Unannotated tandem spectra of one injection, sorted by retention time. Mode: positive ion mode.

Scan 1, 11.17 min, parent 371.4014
[(354.269,7),(353.245,42),(352.383,3),(335.182,4),(329.351,3),(325.258,4),(315.259,3),(312.270,11),(311.281,13),(309.249,100),(305.378,2),(301.241,4),(299.279,3),(283.206,47),(273.225,4),(265.215,57),(259.142,13),(247.288,15),(241.185,4),(228.199,3),(227.227,4),(213.227,2),(199.179,2),(185.070,2),(146.966,3),(128.994,5),(123.149,2),(97.116,2)]

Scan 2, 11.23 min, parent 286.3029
[(269.337,3),(265.795,6),(258.273,2),(243.223,15),(241.033,10),(240.218,100),(234.199,22),(228.103,22),(202.133,8),(201.227,10),(199.218,7),(197.087,4),(189.107,3),(187.094,13),(186.070,9),(175.221,12),(174.033,7),(173.165,4),(159.182,8),(156.161,8),(133.112,13),(130.130,16),(117.097,5),(116.095,10),(109.107,8),(83.068,8),(81.013,10),(62.077,3)]

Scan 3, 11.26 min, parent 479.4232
[(462.385,9),(461.363,100),(460.329,9),(443.458,7),(435.270,4),(423.368,6),(421.198,19),(419.294,12),(413.379,4),(411.254,14),(409.329,6),(405.469,4),(398.425,6),(397.283,88),(396.290,8),(395.300,8),(391.244,5),(381.248,6),(379.465,4),(338.386,41),(337.181,4),(336.332,57),(329.258,10),(327.337,5),(321.316,5),(283.301,6),(241.083,5),(225.193,28)]

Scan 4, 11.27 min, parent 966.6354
[(966.628,89),(949.423,46),(948.589,100),(931.702,55),(930.711,21),(929.808,19),(922.669,19),(920.028,16),(909.620,21),(908.240,19),(906.667,9),(893.535,35),(892.482,13),(885.116,12),(884.207,27),(881.519,12),(880.772,14),(878.563,11),(854.433,11),(844.613,11),(841.538,12),(808.590,29),(704.882,12),(660.139,23),(637.510,17),(584.129,12),(540.432,11),(465.488,16)]

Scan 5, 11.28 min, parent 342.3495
[(324.271,100),(323.988,25),(300.328,59),(283.266,95),(272.769,23),(230.144,22),(210.198,22),(165.858,21),(141.134,17),(130.866,21),(127.976,20),(106.031,22)]

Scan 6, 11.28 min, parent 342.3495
[(325.269,17),(324.246,100),(301.325,3),(300.321,21),(298.362,3),(296.354,5),(285.322,2),(283.307,28),(282.224,5),(281.153,2),(275.245,2),(272.279,6),(258.101,2),(246.236,3),(245.259,2),(241.203,2),(233.213,2),(188.231,5),(173.181,4),(152.158,4),(146.023,2),(138.023,2),(95.117,4)]

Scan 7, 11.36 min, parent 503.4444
[(486.302,100),(485.364,29),(484.498,4),(457.333,2),(445.333,4),(443.130,5),(416.187,14),(377.212,5),(329.215,3),(264.306,3)]

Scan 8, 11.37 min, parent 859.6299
[(842.583,29),(841.629,100),(840.728,32),(823.708,17),(817.324,9),(815.571,44),(802.790,17),(801.631,32),(800.758,10),(800.007,14),(799.177,24),(797.832,19),(791.774,13),(783.737,14),(778.580,23),(777.538,41),(776.852,8),(774.454,24),(771.608,12),(769.663,14),(754.767,9),(739.815,10),(730.677,13),(686.239,10),(646.735,9),(635.601,8),(577.485,10),(545.580,15)]

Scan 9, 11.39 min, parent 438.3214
[(438.320,100),(420.332,1)]

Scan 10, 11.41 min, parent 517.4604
[(500.418,59),(499.412,100),(497.442,6),(489.556,4),(485.442,4),(483.260,5),(481.432,10),(472.517,6),(459.347,21),(458.086,6),(457.269,12),(447.377,6),(443.423,5),(441.313,10),(436.263,4),(429.452,5),(416.409,21),(401.406,9),(377.445,6),(359.444,10),(313.697,4),(293.251,4),(283.340,4),(271.265,5),(269.160,5),(255.248,7),(211.231,4),(128.996,15)]

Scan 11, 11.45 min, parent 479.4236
[(462.473,16),(461.404,100),(443.461,10),(437.343,4),(435.353,7),(433.511,9),(421.368,13),(419.399,8),(411.284,14),(409.231,7),(405.432,5),(398.462,5),(397.204,46),(381.468,6),(375.207,5),(369.264,3),(338.400,4),(329.373,3),(323.349,7),(311.228,4),(300.234,4),(285.298,4),(283.320,17),(261.136,5),(254.267,4),(225.182,4),(183.997,4),(173.034,3)]

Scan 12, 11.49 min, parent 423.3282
[(414.805,4),(406.304,34),(405.309,100),(404.441,10),(395.467,6),(387.395,5),(381.402,9),(377.352,8),(367.315,8),(365.387,8),(363.438,8),(362.712,5),(353.389,6),(349.396,7),(341.384,5),(339.195,5),(337.317,4),(335.197,8),(325.289,4),(307.368,8),(283.222,4),(279.279,7),(267.192,5),(255.254,4),(175.126,4),(171.148,4),(137.157,6),(123.136,4)]

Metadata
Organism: Homo sapiens
MS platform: LTQ Orbitrap Velos
Study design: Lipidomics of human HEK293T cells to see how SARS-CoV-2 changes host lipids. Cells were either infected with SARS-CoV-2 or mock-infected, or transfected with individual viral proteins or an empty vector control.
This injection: strain: HEK293T; treatment: viral protein NSP9 plasmid; material: cells; time: 48 h
Data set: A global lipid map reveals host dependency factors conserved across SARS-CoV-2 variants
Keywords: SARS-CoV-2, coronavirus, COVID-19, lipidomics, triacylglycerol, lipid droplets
